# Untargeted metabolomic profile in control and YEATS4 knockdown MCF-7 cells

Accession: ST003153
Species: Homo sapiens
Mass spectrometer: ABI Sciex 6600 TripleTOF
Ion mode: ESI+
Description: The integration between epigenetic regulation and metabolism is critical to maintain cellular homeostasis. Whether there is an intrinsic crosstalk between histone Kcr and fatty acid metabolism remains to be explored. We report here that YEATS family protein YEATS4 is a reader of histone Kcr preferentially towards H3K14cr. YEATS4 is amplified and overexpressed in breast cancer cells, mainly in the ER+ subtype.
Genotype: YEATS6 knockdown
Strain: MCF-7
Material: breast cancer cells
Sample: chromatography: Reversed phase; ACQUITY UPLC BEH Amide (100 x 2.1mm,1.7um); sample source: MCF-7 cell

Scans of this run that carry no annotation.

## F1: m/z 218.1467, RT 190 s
(74.024,7); (85.032,5); (91.060,5); (98.983,5); (112.080,5); (118.068,17); (145.079,100); (146.064,5); (147.059,11); (149.122,5)

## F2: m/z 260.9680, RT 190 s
(45.920,12); (50.059,12); (54.981,12); (65.008,12); (80.993,12); (98.979,100); (99.981,12); (102.971,25); (104.974,12); (113.012,12); (132.883,12); (134.937,12); (139.835,12); (141.046,12); (153.967,12); (154.940,12); (158.036,12); (160.950,12); (175.931,12); (184.137,12); (186.901,11); (188.042,11); (188.997,11); (189.842,11); (190.135,11); (191.079,12); (192.066,11); (193.960,11); (194.065,11); (194.230,11); (196.211,11); (200.948,12); (203.252,12); (218.070,12); (218.958,12); (220.011,12)

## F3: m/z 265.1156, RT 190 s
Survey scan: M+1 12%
(82.029,14); (112.043,7); (136.065,100); (148.065,7); (178.081,8)

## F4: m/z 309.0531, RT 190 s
(56.909,7); (59.061,100); (76.019,7); (81.046,7); (82.030,7); (84.047,7); (88.041,7); (98.978,7); (100.040,13); (112.050,7); (125.834,7); (136.064,92); (138.162,7); (142.004,7); (148.077,13); (157.980,7); (170.073,7); (177.071,13); (178.081,27); (179.080,7); (192.105,6); (192.875,6); (193.117,6); (194.056,6); (195.173,7); (198.070,7); (201.840,6); (202.871,6); (204.108,6); (205.204,6); (207.987,7); (217.082,7); (227.018,13); (239.302,7); (285.024,7); (300.107,7)

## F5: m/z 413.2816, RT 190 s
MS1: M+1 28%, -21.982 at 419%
(42.934,50); (52.005,50); (79.904,50); (100.094,50); (136.064,50); (169.932,50); (182.990,50); (204.022,100); (210.080,50); (268.980,43); (270.011,43); (270.887,43); (274.177,43); (277.723,43); (278.912,43); (291.783,50); (302.375,43); (305.949,43); (306.153,43); (308.846,43); (310.169,43); (310.937,43); (311.172,43); (311.966,43); (312.741,43); (312.940,43); (315.134,50); (316.255,50); (328.332,50); (331.277,50); (339.814,50); (353.054,50); (358.355,50); (379.224,50); (396.465,50); (408.899,50)

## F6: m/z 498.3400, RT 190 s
(53.032,50); (56.063,43); (57.981,43); (62.027,50); (80.885,50); (143.830,50); (151.041,50); (166.124,50); (191.171,50); (204.822,50); (210.908,50); (218.008,50); (234.167,50); (258.089,50); (280.018,50); (296.911,50); (304.792,50); (318.985,50); (320.005,50); (336.947,50); (346.719,50); (349.196,43); (349.890,43); (350.913,43); (351.896,43); (351.996,43); (355.422,43); (357.327,50); (359.663,43); (360.185,50); (360.441,43); (361.918,43); (362.298,43); (362.839,43); (397.832,100); (418.075,50)

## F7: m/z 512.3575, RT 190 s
(86.098,100); (94.890,50); (98.036,50); (133.087,50); (160.149,50); (184.081,100); (222.067,50); (262.961,50); (266.125,50); (279.955,50); (284.028,50); (285.931,50); (293.066,50); (327.210,50); (343.875,50); (371.180,50); (373.064,50); (373.669,43); (374.844,43); (381.235,43); (381.776,43); (384.411,43); (387.069,50); (387.335,43); (389.240,43); (390.352,43); (394.076,43); (394.788,100); (435.802,50); (450.189,50); (461.676,50); (466.086,50); (494.108,50); (494.852,50); (495.271,50); (512.361,100)

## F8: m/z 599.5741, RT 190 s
(114.848,14); (164.080,14); (258.823,14); (289.779,28); (313.236,14); (342.878,14); (419.266,14); (442.833,12); (448.842,12); (449.069,12); (449.960,12); (450.183,12); (450.851,14); (452.100,12); (453.335,12); (454.955,12); (455.147,12); (457.912,12); (458.336,12); (458.547,12); (458.875,12); (459.017,12); (459.477,12); (460.077,12); (460.424,12); (462.265,12); (463.514,12); (464.870,12); (465.371,12); (465.919,12); (467.352,12); (467.735,12); (468.000,12); (487.427,14); (518.782,14); (599.574,100)

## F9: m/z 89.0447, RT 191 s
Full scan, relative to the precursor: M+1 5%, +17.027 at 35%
(41.045,33); (42.015,33); (45.934,29); (46.996,29); (48.938,29); (54.015,29); (54.917,29); (57.065,29); (58.030,67); (58.980,29); (60.074,29); (61.014,100); (64.012,29); (64.982,29); (68.944,29); (72.045,33); (73.014,29); (79.872,29); (80.029,29); (80.942,29); (81.097,29); (84.866,29); (86.928,29)

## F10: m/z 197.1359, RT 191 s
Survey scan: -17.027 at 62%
(55.056,17); (56.969,50); (58.052,17); (59.063,17); (59.949,17); (69.034,17); (70.068,33); (70.961,17); (72.940,33); (82.066,17); (83.058,17); (97.081,100); (108.083,17); (110.041,17); (111.060,33); (114.952,17); (127.067,17); (132.952,17); (137.061,17); (138.071,17); (139.879,17); (142.162,14); (142.967,17); (145.075,14); (147.105,14); (148.854,14); (151.035,14); (151.934,14); (152.048,17); (152.916,14); (153.917,14); (154.123,14); (155.128,14); (181.155,17); (189.962,17); (197.139,33)

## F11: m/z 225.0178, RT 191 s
(44.047,12); (70.066,23); (72.084,67); (83.000,100); (94.933,6); (96.083,40); (97.049,6); (98.100,6); (101.014,69); (101.953,96); (105.036,12); (107.064,6); (111.006,41); (119.023,12); (119.946,6); (121.004,6); (122.057,6); (122.981,6); (124.028,23); (125.050,6); (130.889,6); (131.825,6); (132.965,6); (140.022,12); (142.043,6); (144.045,6); (147.054,6); (150.031,6); (151.918,6); (152.156,6); (155.976,6); (159.922,6); (160.924,6); (179.165,12); (207.151,12); (208.184,12)

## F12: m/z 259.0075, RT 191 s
(82.867,8); (83.000,15); (87.119,8); (87.879,8); (91.085,8); (97.051,8); (97.950,8); (98.979,100); (99.984,23); (101.011,15); (101.957,15); (109.077,8); (111.007,8); (114.922,8); (116.916,8); (118.880,8); (120.038,8); (124.086,8); (130.048,8); (130.898,15); (137.113,8); (139.009,15); (140.080,8); (145.180,8); (149.014,8); (154.055,15); (159.089,8); (164.172,8); (169.193,8); (171.092,15); (175.175,8); (176.937,8); (180.967,8); (185.068,8); (186.062,8); (192.873,8)

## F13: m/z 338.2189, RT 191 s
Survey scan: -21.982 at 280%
(83.051,50); (137.054,25); (138.974,50); (140.072,25); (143.117,25); (150.055,25); (154.928,25); (155.175,25); (156.945,25); (158.949,25); (173.051,25); (179.119,25); (186.866,25); (187.895,25); (192.918,25); (194.922,25); (196.956,25); (203.144,25); (205.127,25); (207.149,25); (209.877,25); (211.049,25); (212.989,25); (214.106,25); (214.967,100); (215.189,25); (221.103,25); (221.849,25); (226.030,25); (228.065,25); (236.766,25); (239.146,50); (256.970,50); (287.220,25); (289.961,25); (338.220,50)

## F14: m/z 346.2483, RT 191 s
(59.063,31); (85.032,31); (86.098,77); (98.986,100); (103.062,15); (127.959,15); (131.097,15); (133.990,15); (135.149,15); (146.923,15); (148.003,15); (148.828,15); (150.026,15); (151.958,15); (152.803,15); (156.966,15); (160.817,15); (167.833,15); (175.005,31); (177.002,15); (180.101,15); (187.149,31); (199.070,31); (206.854,15); (209.124,15); (210.243,15); (214.932,15); (218.116,15); (229.134,15); (235.056,15); (239.120,15); (239.853,15); (244.004,15); (244.973,15); (250.192,15); (312.888,31)

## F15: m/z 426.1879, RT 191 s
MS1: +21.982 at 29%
(120.081,100); (134.153,9); (135.959,9); (148.993,9); (154.921,9); (158.174,9); (165.857,9); (174.060,9); (190.825,9); (195.963,9); (224.229,9); (224.830,9); (226.128,9); (232.141,9); (236.906,9); (238.855,9); (240.973,9); (242.783,9); (246.037,9); (248.222,9); (251.191,9); (253.119,9); (257.962,9); (263.828,9); (264.326,9); (266.822,9); (266.974,9); (271.825,9); (279.779,9); (282.968,9); (326.849,18); (333.224,9); (340.885,18); (355.960,9); (359.048,9); (366.198,18)

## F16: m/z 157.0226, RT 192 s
(40.970,5); (43.018,5); (44.052,5); (44.901,5); (45.005,5); (46.965,5); (50.003,5); (54.986,42); (56.965,12); (58.064,5); (59.938,5); (61.021,5); (62.071,5); (66.027,6); (67.897,5); (68.894,5); (71.953,18); (74.933,59); (77.040,5); (77.899,5); (79.993,6); (94.057,5); (95.089,5); (96.056,6); (98.051,5); (98.975,100); (105.072,5); (109.077,5); (110.088,5); (112.027,6); (112.958,5); (115.062,5); (116.991,6); (120.055,5); (130.072,6); (136.056,6)

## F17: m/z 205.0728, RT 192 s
(44.051,11); (54.987,11); (56.048,11); (58.997,21); (62.983,11); (68.054,11); (71.952,11); (75.026,32); (76.022,11); (80.930,11); (82.091,11); (85.011,100); (86.994,11); (98.979,11); (102.039,32); (103.959,11); (106.043,11); (113.952,11); (116.018,21); (118.057,11); (119.975,21); (122.876,11); (123.047,11); (138.888,9); (139.965,9); (142.145,9); (145.102,9); (146.066,9); (147.098,9); (148.164,9); (149.031,11); (150.940,11); (152.918,9); (159.041,11); (162.104,11); (165.005,9)

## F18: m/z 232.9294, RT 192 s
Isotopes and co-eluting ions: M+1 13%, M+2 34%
(42.012,25); (48.029,25); (51.985,21); (53.916,21); (55.954,21); (69.049,25); (97.103,25); (98.976,100); (124.094,25); (132.082,25); (147.105,25); (150.889,25); (154.935,21); (155.086,21); (155.929,21); (159.886,21); (160.062,25); (162.796,21); (167.013,21); (167.182,21); (170.078,21); (171.220,21); (172.204,21); (172.911,21); (173.035,25); (173.905,21); (174.055,21); (176.985,21); (182.935,21); (183.137,21); (183.874,21); (185.074,21); (190.135,25); (190.860,25); (196.020,25); (206.977,25)

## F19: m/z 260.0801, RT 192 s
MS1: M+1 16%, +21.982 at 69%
(76.043,5); (98.978,100)

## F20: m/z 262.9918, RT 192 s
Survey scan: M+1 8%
(87.871,12); (98.982,60); (101.018,12); (104.996,100); (109.857,12); (115.026,12); (132.043,12); (140.000,12); (142.024,12); (161.152,12); (172.918,12); (176.026,10); (177.105,10); (178.053,12); (178.922,10); (179.056,10); (181.058,10); (183.123,10); (184.812,10); (185.057,10); (186.945,10); (188.858,10); (190.047,12); (192.062,24); (193.027,10); (194.197,10); (195.841,10); (197.862,10); (211.071,12); (229.119,24); (232.086,48); (232.810,12); (233.095,24); (235.086,12); (245.096,12); (246.277,12)

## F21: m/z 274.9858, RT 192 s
(56.050,17); (58.997,9); (67.055,23); (73.013,7); (74.007,7); (76.024,24); (79.059,9); (81.071,7); (85.035,7); (86.008,70); (86.991,22); (88.024,7); (91.057,7); (93.070,36); (95.086,9); (97.012,82); (98.976,9); (107.093,10); (109.102,29); (119.092,7); (125.046,7); (132.014,89); (135.084,41); (137.104,7); (141.078,18); (151.062,44); (154.130,59); (155.112,12); (169.072,33); (177.077,9); (184.121,15); (195.093,17); (212.116,100); (229.145,19); (230.129,28); (258.121,23)

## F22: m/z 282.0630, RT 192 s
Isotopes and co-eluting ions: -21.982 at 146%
(46.066,9); (59.055,9); (76.025,9); (85.011,9); (86.006,26); (86.988,9); (88.041,17); (93.074,9); (95.089,17); (97.013,17); (98.978,100); (109.107,9); (110.044,9); (120.084,17); (122.034,17); (132.017,17); (134.104,9); (135.085,9); (136.067,34); (137.067,26); (138.093,9); (141.071,9); (149.096,9); (151.059,17); (152.119,17); (152.914,9); (154.126,43); (169.061,9); (171.152,9); (177.071,9); (180.114,9); (180.986,9); (195.091,9); (212.120,43); (223.983,26); (240.995,34)

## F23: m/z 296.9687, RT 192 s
(67.039,9); (71.953,9); (80.949,9); (84.083,9); (85.999,9); (96.981,9); (97.099,9); (98.976,18); (136.064,9); (146.984,9); (150.024,9); (154.935,9); (156.952,18); (172.952,18); (187.891,9); (190.129,9); (193.138,9); (196.950,35); (197.171,8); (199.034,8); (200.994,8); (202.989,8); (203.972,9); (205.138,9); (211.053,8); (212.911,8); (214.960,100); (216.256,8); (216.821,8); (216.989,8); (217.272,8); (219.153,67); (233.091,9); (252.203,9); (255.274,9); (282.940,9)

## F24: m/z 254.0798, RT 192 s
(48.951,43); (53.933,43); (76.877,50); (98.979,100); (106.088,50); (118.091,50); (136.062,50); (150.171,50); (161.047,50); (171.127,43); (173.066,43); (173.949,43); (174.985,43); (175.177,43); (175.806,43); (176.967,43); (177.944,43); (179.971,43); (182.058,43); (186.206,43); (189.163,43); (190.026,50); (190.874,43); (191.161,50); (192.074,43); (197.951,43); (200.067,43); (200.795,43); (202.233,43); (204.132,43); (207.172,43); (207.925,43); (208.840,43); (213.053,50); (220.147,50); (227.904,50)

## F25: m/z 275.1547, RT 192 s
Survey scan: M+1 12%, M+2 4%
(56.050,14); (58.996,12); (67.056,22); (69.073,12); (74.007,7); (76.023,19); (79.054,7); (85.033,8); (86.009,84); (86.989,17); (88.041,7); (91.057,22); (93.073,40); (95.086,10); (97.012,79); (98.980,6); (105.000,6); (107.089,19); (109.104,40); (119.089,16); (125.043,11); (132.016,100); (135.085,54); (137.099,21); (141.075,25); (151.061,30); (154.130,71); (169.072,18); (177.075,13); (178.128,7); (184.121,8); (195.089,16); (212.114,89); (229.153,14); (230.129,30); (258.123,17)

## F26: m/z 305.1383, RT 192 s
(46.066,25); (76.022,25); (79.055,25); (86.012,50); (93.074,25); (97.019,50); (107.090,50); (109.107,50); (110.078,25); (111.017,25); (111.123,25); (113.005,25); (115.000,25); (117.071,25); (119.089,50); (132.019,75); (135.082,75); (137.102,25); (139.057,25); (141.040,25); (142.039,25); (146.928,25); (150.119,25); (151.067,50); (154.125,100); (154.874,25); (162.943,25); (167.042,50); (169.068,25); (171.151,25); (177.075,50); (178.907,50); (195.095,50); (212.116,100); (230.122,75); (258.123,50)

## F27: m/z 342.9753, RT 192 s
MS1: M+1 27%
(59.059,20); (70.071,20); (98.980,20); (132.143,20); (153.201,20); (154.935,20); (157.078,20); (157.992,20); (172.948,60); (190.965,20); (195.224,20); (197.949,20); (198.866,20); (216.960,20); (218.954,20); (219.786,17); (221.157,17); (224.021,17); (225.127,17); (225.986,17); (227.917,17); (229.162,20); (230.195,20); (240.995,20); (242.006,20); (242.137,17); (242.912,17); (243.987,17); (246.167,17); (247.887,17); (249.199,17); (254.893,17); (260.969,100); (278.978,20); (283.995,20); (325.223,20)

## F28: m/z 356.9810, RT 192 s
(98.980,50); (112.053,50); (127.988,25); (137.039,25); (140.075,25); (147.855,25); (154.004,25); (154.911,25); (156.985,25); (162.090,25); (167.190,25); (206.973,25); (207.135,25); (211.965,25); (214.971,50); (218.831,25); (218.970,25); (221.195,25); (225.260,25); (230.171,25); (230.839,25); (231.217,25); (234.815,25); (236.772,25); (240.993,25); (246.906,25); (248.226,25); (249.257,25); (250.145,25); (251.129,100); (255.958,50); (256.970,100); (257.983,50); (269.139,50); (314.962,50); (319.106,50)

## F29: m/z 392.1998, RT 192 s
(71.088,50); (72.086,25); (86.100,75); (103.082,25); (104.058,25); (104.995,25); (112.053,25); (112.839,25); (125.096,25); (131.956,25); (136.066,75); (146.071,25); (149.027,100); (150.033,75); (175.931,25); (177.169,25); (180.114,25); (188.175,25); (189.140,25); (190.230,25); (193.946,25); (194.908,25); (196.788,25); (200.208,25); (201.932,25); (207.145,25); (209.981,25); (214.932,25); (219.141,25); (233.074,25); (240.029,25); (242.299,25); (255.014,25); (257.162,25); (296.950,25); (310.746,50)

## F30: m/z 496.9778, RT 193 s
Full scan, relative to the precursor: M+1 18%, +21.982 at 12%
(60.084,19); (86.098,19); (180.061,9); (180.981,28); (184.079,28); (185.084,9); (190.835,9); (193.008,9); (197.039,9); (215.070,9); (225.222,9); (227.934,9); (233.020,9); (236.824,9); (247.098,9); (248.160,9); (256.720,9); (256.975,75); (261.221,9); (269.165,9); (274.985,9); (277.997,9); (282.997,9); (286.694,9); (289.081,9); (289.863,9); (291.277,9); (296.991,9); (299.049,9); (299.978,9); (309.136,9); (322.696,9); (338.256,9); (338.978,100); (394.942,19); (414.966,38)

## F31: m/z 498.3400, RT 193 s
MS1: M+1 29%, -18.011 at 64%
(44.050,67); (62.062,67); (135.143,33); (135.967,33); (140.057,33); (151.083,33); (155.012,67); (157.925,33); (164.174,33); (166.030,33); (200.198,33); (204.926,33); (214.261,33); (215.899,33); (218.133,33); (222.832,33); (232.281,33); (255.874,33); (256.959,33); (289.332,33); (291.833,33); (293.052,33); (296.202,33); (302.021,33); (339.296,100); (357.322,100); (362.855,33); (368.666,33); (372.915,33); (377.117,33); (377.868,33); (380.432,33); (390.447,33); (394.244,33); (395.085,33); (396.908,33)

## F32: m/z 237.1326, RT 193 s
(43.014,12); (72.945,12); (80.050,36); (102.137,12); (103.052,12); (108.046,24); (120.084,100); (125.076,99); (153.008,10); (153.165,10); (153.908,12); (158.847,10); (158.985,10); (160.082,10); (160.954,10); (161.206,10); (161.845,10); (161.947,10); (165.830,10); (166.799,10); (168.862,10); (173.135,12); (173.840,10); (174.148,12); (176.089,10); (177.217,10); (178.148,12); (179.116,10); (185.838,10); (207.095,10); (208.174,10); (209.108,10); (210.097,10); (212.131,10); (212.778,10); (225.749,12)

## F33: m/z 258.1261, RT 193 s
(56.965,5); (98.976,100); (99.981,7); (116.988,5); (120.087,5); (125.080,5); (157.022,5)

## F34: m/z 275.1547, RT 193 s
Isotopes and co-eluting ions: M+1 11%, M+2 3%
(56.051,10); (58.995,11); (67.056,20); (69.072,13); (76.024,13); (79.054,12); (85.032,6); (86.009,64); (86.991,10); (88.042,5); (91.057,18); (93.073,42); (95.089,14); (97.012,64); (98.979,8); (105.002,10); (107.092,11); (109.104,28); (117.071,5); (119.092,5); (125.049,5); (132.016,100); (135.085,33); (136.118,5); (137.099,10); (141.083,5); (151.064,25); (154.126,71); (169.072,19); (177.079,21); (195.093,17); (212.118,84); (229.145,9); (230.125,18); (258.127,18); (275.153,8)

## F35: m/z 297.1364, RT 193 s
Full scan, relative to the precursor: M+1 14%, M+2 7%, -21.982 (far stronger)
(52.014,13); (67.055,13); (74.011,7); (86.009,20); (97.013,13); (109.104,13); (119.090,20); (125.043,7); (127.097,7); (132.017,26); (133.103,7); (135.097,7); (137.097,13); (140.073,7); (141.076,7); (151.059,13); (154.126,20); (154.940,13); (155.114,7); (167.072,7); (172.125,7); (172.953,20); (174.993,7); (177.075,7); (178.088,7); (187.060,7); (193.137,7); (195.093,7); (196.952,26); (197.175,7); (212.120,33); (214.958,90); (219.155,100); (226.083,13); (230.133,26); (258.125,13)

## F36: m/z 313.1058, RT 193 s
(57.075,25); (59.044,25); (65.038,50); (96.930,25); (98.982,50); (109.061,25); (130.861,25); (136.067,50); (137.072,25); (151.050,25); (164.082,25); (181.009,25); (203.012,21); (204.856,21); (207.089,25); (211.983,25); (218.096,75); (221.107,25); (223.118,100); (225.220,21); (225.783,21); (225.918,21); (228.176,21); (230.963,21); (232.924,21); (233.076,25); (233.914,21); (235.123,50); (240.868,25); (241.121,25); (249.836,25); (252.992,25); (256.045,25); (256.970,50); (267.838,25); (271.934,25)

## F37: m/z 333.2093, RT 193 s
(42.035,8); (59.060,100); (81.048,4); (98.985,8); (108.942,4); (144.100,4); (189.802,4); (191.043,4); (219.141,4); (223.958,4); (232.896,4); (233.273,4); (235.114,4); (249.022,4); (258.134,4); (269.093,4); (272.838,4); (275.151,12); (288.291,4); (302.967,4)

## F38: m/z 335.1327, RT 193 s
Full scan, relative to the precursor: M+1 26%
(51.959,5); (59.061,19); (60.071,5); (98.972,5); (123.047,5); (131.141,5); (134.039,5); (214.961,5); (215.932,4); (216.089,4); (216.862,4); (218.064,4); (219.832,4); (223.034,4); (223.861,4); (234.871,5); (236.796,5); (237.023,4); (239.727,4); (240.095,4); (240.977,4); (241.095,4); (243.219,4); (243.837,4); (246.151,4); (246.886,4); (251.124,5); (262.103,5); (270.058,5); (273.835,5); (275.074,5); (284.258,5); (287.066,5); (289.093,5); (308.259,5); (335.133,100)

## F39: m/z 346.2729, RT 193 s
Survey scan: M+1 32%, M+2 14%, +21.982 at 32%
(69.070,33); (85.032,100); (98.986,100); (130.159,33); (137.069,67); (145.048,33); (153.059,33); (159.801,33); (161.113,33); (174.994,33); (181.060,33); (191.078,33); (197.134,33); (206.018,33); (211.088,33); (227.177,33); (228.758,29); (230.095,29); (231.915,29); (232.949,29); (236.131,29); (239.901,29); (240.132,29); (241.058,29); (242.129,29); (242.982,33); (256.147,33); (258.008,29); (266.299,29); (267.137,29); (268.273,29); (285.945,33); (302.309,33); (320.307,33); (329.079,33); (335.141,33)

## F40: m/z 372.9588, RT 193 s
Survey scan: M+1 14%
(48.968,25); (50.055,25); (71.916,25); (83.054,25); (123.061,25); (128.018,25); (130.846,25); (136.061,25); (137.067,25); (140.903,25); (170.787,25); (183.002,25); (193.942,25); (214.961,50); (223.120,25); (225.089,25); (232.962,50); (235.127,25); (256.988,50); (267.105,100); (270.899,25); (271.948,25); (277.157,21); (277.349,21); (277.901,21); (278.103,25); (280.913,25); (310.972,25); (312.940,25); (313.104,25); (314.972,25); (323.934,25); (332.773,25); (335.074,25); (338.243,25); (355.984,25)
